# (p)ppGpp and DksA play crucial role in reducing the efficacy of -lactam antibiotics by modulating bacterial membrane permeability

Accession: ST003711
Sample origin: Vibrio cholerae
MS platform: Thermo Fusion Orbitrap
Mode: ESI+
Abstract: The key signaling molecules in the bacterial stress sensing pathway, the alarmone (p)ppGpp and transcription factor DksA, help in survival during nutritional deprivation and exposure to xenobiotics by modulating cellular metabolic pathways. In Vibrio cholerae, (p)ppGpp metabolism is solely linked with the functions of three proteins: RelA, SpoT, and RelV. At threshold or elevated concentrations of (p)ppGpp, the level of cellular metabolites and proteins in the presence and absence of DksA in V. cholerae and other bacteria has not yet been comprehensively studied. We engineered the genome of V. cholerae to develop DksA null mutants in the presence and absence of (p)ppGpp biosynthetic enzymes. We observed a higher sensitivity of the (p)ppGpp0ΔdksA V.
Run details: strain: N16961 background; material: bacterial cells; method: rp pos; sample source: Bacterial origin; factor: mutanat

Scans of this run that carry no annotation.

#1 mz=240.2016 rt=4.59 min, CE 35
S, above 50% of base peak: m/z 165.9687; 150.0050; 149.9966; 149.9796; 67.0192
M, 15-50%: m/z 220.9485; 149.9711; 96.9791; 82.0910

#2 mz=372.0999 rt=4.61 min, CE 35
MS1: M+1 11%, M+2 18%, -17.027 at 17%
S, above 50% of base peak: m/z 356.0723; 286.0108; 91.0578; 73.0472
M, 15-50%: m/z 285.0104; 269.9792; 268.9795; 92.0572
W, below 15%: m/z 367.9645; 355.0712; 343.8349; 300.0632; 299.0622; 268.0002; 266.9998; 204.2350; 167.0560; 149.0450; 147.0654; 111.0445; 102.0133; 92.0610; 88.0200; 84.9208; 74.0504; 74.0468; 70.0653

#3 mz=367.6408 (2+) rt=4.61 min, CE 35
S, above 50% of base peak: m/z 216.1138
M, 15-50%: m/z 345.1571; 168.0661; 130.0504; 102.0554; 84.0448
W, below 15%: m/z 532.4427; 498.0143; 458.1787; 297.8243; 293.8611; 275.7383; 263.0716; 234.9215; 214.0714; 192.5866; 167.4478; 165.0715; 148.0609; 133.7733; 114.0304; 108.5604; 85.0683; 73.3994; 72.7174; 72.3811; 62.5061

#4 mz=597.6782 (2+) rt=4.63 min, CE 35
S, above 50% of base peak: m/z 395.6784; 173.0926; 138.0555
M, 15-50%: m/z 605.2792; 516.2323; 396.1794; 302.1358; 186.0766; 168.0661; 144.0659; 97.0289
W, below 15%: m/z 614.7330; 606.2839; 462.2213; 445.1936; 405.0106; 380.9191; 373.1741; 333.1775; 329.4833; 329.1360; 284.1263; 263.2545; 239.1036; 173.5466; 128.0709; 126.0553; 78.1954

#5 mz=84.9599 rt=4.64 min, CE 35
S, above 50% of base peak: m/z 64.1482; 62.9515; 59.9780; 51.4650

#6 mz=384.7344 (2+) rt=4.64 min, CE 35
S, above 50% of base peak: m/z 384.7365; 116.0710; 86.0970; 70.0655
M, 15-50%: m/z 423.4122; 328.1927; 293.5946; 266.8971; 257.2325; 142.0704; 136.0623; 129.1026; 118.2431; 111.8624; 110.0719; 93.2945; 84.0810; 83.1168; 80.9270; 67.2838; 67.1597
W, below 15%: m/z 726.4720; 354.4563; 138.3536; 74.2306; 64.2777

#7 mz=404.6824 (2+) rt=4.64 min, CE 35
S, above 50% of base peak: m/z 357.0693; 356.0730; 173.0925; 138.0553; 73.0473
M, 15-50%: m/z 605.2806; 516.2351; 302.1366; 287.0080; 286.0106; 285.0102; 284.1255; 239.1030; 239.0767; 238.0804; 237.0800; 173.5346; 144.0658; 128.0709; 126.0553; 91.0576
W, below 15%: m/z 291.6334; 136.0627; 129.5692; 92.0609; 84.0447; 80.6453; 74.7592

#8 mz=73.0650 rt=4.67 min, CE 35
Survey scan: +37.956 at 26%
S, above 50% of base peak: m/z 73.0652; 55.0545

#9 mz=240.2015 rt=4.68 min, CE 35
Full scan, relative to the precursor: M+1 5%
S, above 50% of base peak: m/z 240.2024; 150.0134; 150.0040; 149.9957; 149.9792; 149.9716; 115.0160; 108.0263; 59.0292

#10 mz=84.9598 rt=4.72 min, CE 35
S, above 50% of base peak: m/z 71.7049; 52.3590

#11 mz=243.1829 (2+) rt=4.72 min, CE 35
S, above 50% of base peak: m/z 193.1391; 102.0918
M, 15-50%: m/z 345.2402; 243.1835; 202.1081; 145.0502; 123.1173; 85.0653; 84.0812; 81.0703; 57.0703
W, below 15%: m/z 474.4486; 346.2435; 324.2181; 302.1971; 215.1524; 197.1288; 193.6407; 173.1234; 164.6100; 162.0763; 128.1073; 103.0951; 95.0858; 67.0545; 62.0603; 58.0653; 52.1349

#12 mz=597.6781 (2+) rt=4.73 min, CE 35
S, above 50% of base peak: m/z 605.2817; 395.6782; 173.0926; 138.0555; 97.0289
M, 15-50%: m/z 516.2323; 302.1356; 239.1039; 186.0767; 168.0661; 126.0557
W, below 15%: m/z 1175.2908; 966.2714; 606.2808; 593.6083; 462.2208; 405.0120; 396.1794; 373.1726; 355.5065; 257.8939; 242.9776; 232.8150; 146.2648; 144.0659; 128.0711; 79.1442; 52.0216

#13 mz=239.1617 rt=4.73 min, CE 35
S, above 50% of base peak: m/z 239.1624; 150.0002; 149.9928
M, 15-50%: m/z 189.0988; 188.1233; 150.1930; 150.0095; 149.9748; 135.8389; 95.0858; 85.0522; 58.9663; 51.0130

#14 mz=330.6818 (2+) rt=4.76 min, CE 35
S, above 50% of base peak: m/z 70.0656
M, 15-50%: m/z 448.2772; 313.1645; 292.1589; 230.1515; 185.0925; 173.5341; 129.1028; 120.0659; 88.0397; 84.0812; 74.0603; 72.0811
W, below 15%: m/z 434.9463; 313.2748; 307.4234; 292.7647; 278.3268; 193.6433; 168.8625; 126.2816; 125.5355; 114.6450; 91.2468; 89.6751; 86.0967; 78.7321; 52.3154

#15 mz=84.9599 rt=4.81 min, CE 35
S, above 50% of base peak: m/z 80.8811; 54.0348; 51.0621; 50.9871

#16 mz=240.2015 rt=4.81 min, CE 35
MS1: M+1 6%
S, above 50% of base peak: m/z 159.2089; 129.1028; 84.0814; 54.9307

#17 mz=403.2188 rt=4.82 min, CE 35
S, above 50% of base peak: m/z 355.0714; 285.0105; 91.0579; 73.0472
M, 15-50%: m/z 268.9794; 237.0801
W, below 15%: m/z 362.1912; 299.0628; 281.0513; 225.0437; 223.0642; 201.0873; 181.0719; 150.0093; 150.0011; 149.9926; 149.9764; 149.9679; 102.0554; 99.1100; 97.0080; 86.0966; 50.0798; 50.0283

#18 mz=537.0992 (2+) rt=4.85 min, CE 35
S, above 50% of base peak: m/z 136.0623
M, 15-50%: m/z 566.1978; 508.0058; 437.1534; 428.0385; 293.0996; 173.5472
W, below 15%: m/z 662.2384; 410.0271; 402.5256; 328.7307; 237.7189; 223.4277; 177.0337; 163.0695; 159.0588; 148.4022; 141.6745; 130.0504; 112.0589; 109.8887; 105.8990; 69.9903; 51.6644

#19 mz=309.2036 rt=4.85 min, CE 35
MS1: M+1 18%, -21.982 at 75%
S, above 50% of base peak: m/z 309.2047
M, 15-50%: m/z 302.0586; 237.9896; 102.0858; 86.0966; 59.0493

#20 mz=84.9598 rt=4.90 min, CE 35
S, above 50% of base peak: m/z 77.1724; 70.3905

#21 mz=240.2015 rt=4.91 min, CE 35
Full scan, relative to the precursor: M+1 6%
S, above 50% of base peak: m/z 240.2036; 166.0539; 142.1761; 89.9780

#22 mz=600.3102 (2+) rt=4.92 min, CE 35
S, above 50% of base peak: m/z 600.3114; 171.1497; 72.0812
M, 15-50%: m/z 501.2447; 199.1451
W, below 15%: m/z 1016.4219; 603.2847; 539.8192; 429.5446; 270.1819; 173.5351; 133.0613; 132.2164; 117.5700; 112.7841; 91.1436; 82.6280; 71.6048; 61.8604; 59.9429; 54.4544

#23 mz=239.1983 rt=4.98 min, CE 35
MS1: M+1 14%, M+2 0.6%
S, above 50% of base peak: m/z 239.1991
M, 15-50%: m/z 73.0471
W, below 15%: m/z 173.1740; 158.1639; 120.0814; 96.0676; 65.0167; 57.0700

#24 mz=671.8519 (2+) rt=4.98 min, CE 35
S, above 50% of base peak: m/z 671.8536; 619.3348; 213.1603; 185.1655; 86.0969
M, 15-50%: m/z 865.3339; 762.1533; 716.3612; 663.3434; 662.8466; 619.8333; 565.7786; 554.8115; 510.7750; 306.1312; 217.0826; 165.9969; 129.1028; 119.0818; 115.0870; 106.0500; 101.0713; 84.0446; 74.0603; 72.0811; 70.0654
W, below 15%: m/z 529.8887; 413.5223

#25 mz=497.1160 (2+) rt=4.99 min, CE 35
S, above 50% of base peak: m/z 136.0623
M, 15-50%: m/z 566.1964; 437.1534; 428.0389; 348.0714
W, below 15%: m/z 981.6240; 857.1566; 504.4364; 464.1292; 408.3227; 355.7699; 320.0235; 293.0994; 261.1273; 177.0334; 173.5542; 173.5307; 173.5224; 173.5124; 166.2438; 159.0593; 130.0503; 103.1356; 89.5527; 84.3755; 81.3962; 59.5981; 55.2180

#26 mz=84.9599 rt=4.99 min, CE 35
S, above 50% of base peak: m/z 75.1586; 73.2061; 64.7787; 60.8623

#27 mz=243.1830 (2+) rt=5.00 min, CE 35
S, above 50% of base peak: m/z 102.0919
M, 15-50%: m/z 302.1974; 243.1838; 123.1174; 81.0703
W, below 15%: m/z 424.3079; 303.2003; 128.1077; 124.1207; 103.0951; 95.0860; 84.0812; 67.0546; 62.0604

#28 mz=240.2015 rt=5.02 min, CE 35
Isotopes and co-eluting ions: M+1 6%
S, above 50% of base peak: m/z 148.0002; 120.0207; 68.0424; 50.9284

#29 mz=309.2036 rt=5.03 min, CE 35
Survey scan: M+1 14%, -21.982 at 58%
S, above 50% of base peak: m/z 309.2052
M, 15-50%: m/z 198.7928; 86.0969; 84.9517; 84.0810; 77.0791; 72.0813; 59.9212

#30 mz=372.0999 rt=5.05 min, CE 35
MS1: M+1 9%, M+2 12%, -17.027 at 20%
S, above 50% of base peak: m/z 356.0717; 286.0108; 91.0579; 73.0472
M, 15-50%: m/z 285.0110; 269.9799
W, below 15%: m/z 355.0719; 300.0635; 268.9791; 268.0002; 170.0892; 111.0444; 92.0610; 92.0573; 74.0504; 74.0467; 62.9899; 53.9627

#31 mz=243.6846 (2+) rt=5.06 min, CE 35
S, above 50% of base peak: m/z 102.0918
M, 15-50%: m/z 302.1972; 123.1174; 81.0703
W, below 15%: m/z 425.3111; 424.3076; 303.2004; 243.6858; 128.1075; 124.1206; 103.0951; 95.0858; 85.0650; 84.0813; 84.0447; 82.0735; 67.0546; 62.0604; 58.0654; 57.0701

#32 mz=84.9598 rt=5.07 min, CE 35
S, above 50% of base peak: m/z 63.7158; 61.7956; 60.9813; 59.9638

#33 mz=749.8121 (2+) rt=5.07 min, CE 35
S, above 50% of base peak: m/z 648.2754; 463.2057; 320.1465; 191.1034; 128.0711
M, 15-50%: m/z 851.3564; 749.8165; 464.2079; 301.1408; 257.1139; 173.5479; 173.0929; 138.0555
W, below 15%: m/z 1412.4307; 1155.0579; 649.2787; 503.4987; 329.1351; 321.1486; 302.1357; 179.4728; 174.0764; 173.2558; 168.0659; 149.5892; 126.0549; 65.4805; 65.3585

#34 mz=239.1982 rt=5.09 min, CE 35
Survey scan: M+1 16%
S, above 50% of base peak: m/z 239.1989
M, 15-50%: m/z 239.1624; 239.0960; 239.0764

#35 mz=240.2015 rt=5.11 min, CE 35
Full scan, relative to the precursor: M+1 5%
S, above 50% of base peak: m/z 240.2027; 171.7893; 169.1326; 104.0800; 100.9088

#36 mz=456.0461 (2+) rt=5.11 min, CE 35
S, above 50% of base peak: m/z 136.0624
M, 15-50%: m/z 404.0901; 348.0292; 278.0637; 239.1989; 159.0593; 114.0377
W, below 15%: m/z 887.9484; 830.2737; 684.9975; 634.0297; 617.2021; 459.9359; 428.0376; 394.6715; 350.9807; 339.1640; 319.2296; 318.8973; 205.7484; 117.1575; 89.4309; 80.6823; 76.2371; 75.1148; 50.5717

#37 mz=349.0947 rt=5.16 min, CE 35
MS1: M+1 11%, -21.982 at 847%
S, above 50% of base peak: m/z 174.0392
M, 15-50%: m/z 349.0962; 175.0431
W, below 15%: m/z 315.1147; 277.9400; 201.8823; 199.9726; 175.0353; 150.9717; 99.0550

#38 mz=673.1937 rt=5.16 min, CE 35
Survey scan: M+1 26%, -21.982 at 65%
S, above 50% of base peak: m/z 348.0931; 174.0394
W, below 15%: m/z 262.2069; 156.8535; 143.0089

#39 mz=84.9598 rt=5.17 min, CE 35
S, above 50% of base peak: m/z 76.0067; 71.6953; 63.5784; 61.6607; 56.1594

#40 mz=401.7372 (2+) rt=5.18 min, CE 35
S, above 50% of base peak: m/z 70.0656
M, 15-50%: m/z 604.3682; 505.3006; 401.7383; 351.7167; 351.2150; 171.1134; 169.1340; 130.0868; 129.1027; 84.0810; 74.0603; 72.0812
W, below 15%: m/z 701.4194; 511.5338; 506.3024; 404.2527; 392.7340; 286.3460; 260.1238; 242.1145; 199.1083; 197.1287; 173.1291; 147.1133; 84.0446; 73.3158; 66.8555

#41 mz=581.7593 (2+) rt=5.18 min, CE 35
S, above 50% of base peak: m/z 138.0556
M, 15-50%: m/z 581.7617; 329.1358; 301.1406; 186.0768; 173.0926; 168.0659; 144.0659; 128.0713
W, below 15%: m/z 785.0456; 705.8824; 535.8767; 444.2115; 397.8687; 373.1726; 263.9834; 258.0989; 252.5379; 252.2411; 227.8064; 128.7600; 126.0553; 108.1038; 107.3766; 98.0606; 65.8596; 60.9053; 53.6326

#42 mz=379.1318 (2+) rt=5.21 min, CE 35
S, above 50% of base peak: m/z 379.1331
M, 15-50%: m/z 385.0938; 356.6225; 343.6151; 138.0553; 128.0710
W, below 15%: m/z 749.4155; 651.1732; 613.9890; 556.1833; 468.1326; 403.1036; 382.9786; 357.1239; 344.1171; 334.6093; 321.1019; 313.1054; 260.0457; 242.0358; 199.1085; 168.0662; 160.0002; 110.6760; 108.1037; 82.0655; 60.8038; 54.2836

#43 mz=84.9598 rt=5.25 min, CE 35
S, above 50% of base peak: m/z 71.9472; 59.0228; 55.0288; 52.0670

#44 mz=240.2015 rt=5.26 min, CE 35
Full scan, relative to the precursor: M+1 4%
S, above 50% of base peak: m/z 240.2025; 93.9525; 93.0932; 70.0579; 66.9852

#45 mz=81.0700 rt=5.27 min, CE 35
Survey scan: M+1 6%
S, above 50% of base peak: m/z 81.0704; 79.0548

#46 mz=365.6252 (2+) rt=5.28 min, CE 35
S, above 50% of base peak: m/z 178.0730
M, 15-50%: m/z 130.0505; 102.0555; 84.0449
W, below 15%: m/z 583.1906; 471.1754; 455.1512; 454.1496; 343.1167; 297.1101; 214.0718; 201.1238; 196.0611; 179.0765; 179.0575; 173.5481; 168.0663; 163.0566; 148.0610; 148.0399; 120.0450; 86.0967

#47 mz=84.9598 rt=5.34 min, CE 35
S, above 50% of base peak: m/z 75.5368; 59.8028; 56.9650; 50.6405; 50.1538

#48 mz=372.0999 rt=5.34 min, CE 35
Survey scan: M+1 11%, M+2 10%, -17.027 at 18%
S, above 50% of base peak: m/z 356.0720; 286.0108; 91.0579; 73.0472
M, 15-50%: m/z 285.0107; 269.9796; 268.9793; 92.0572
W, below 15%: m/z 355.0710; 333.8727; 300.0633; 299.3306; 111.0445; 92.0608; 82.9447; 74.9232; 74.0505; 74.0466; 51.0078

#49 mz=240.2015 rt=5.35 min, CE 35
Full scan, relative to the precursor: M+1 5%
S, above 50% of base peak: m/z 231.5367; 171.4499; 163.5076; 138.0563; 125.1243; 122.2556; 116.3314; 114.1583; 98.8061; 92.4793; 89.1121; 78.1201; 72.6822; 71.7318; 51.7679; 51.5377; 50.1368

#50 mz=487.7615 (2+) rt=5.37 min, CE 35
S, above 50% of base peak: m/z 187.1448
M, 15-50%: m/z 215.1403; 148.0609; 129.1026; 101.0713; 86.0967; 72.0811
W, below 15%: m/z 760.3875; 493.2117; 487.7633; 438.1970; 435.0022; 367.7007; 317.4062; 286.1775; 275.1349; 240.1349; 239.1519; 201.0875; 186.0879; 174.3454; 143.1184; 97.7386; 84.0811; 84.0448; 74.0604; 68.6222; 56.4307

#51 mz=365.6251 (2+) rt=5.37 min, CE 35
S, above 50% of base peak: m/z 178.0731
M, 15-50%: m/z 173.5468; 130.0504; 102.0553; 84.0448
W, below 15%: m/z 628.8762; 594.6166; 565.3043; 454.1483; 444.0924; 297.1103; 287.6073; 282.2005; 273.9653; 265.2928; 239.6272; 214.0714; 201.1236; 179.0766; 175.6771; 168.0659; 163.0562; 148.0609; 120.0449; 88.0760; 86.0968; 65.2973; 50.2471
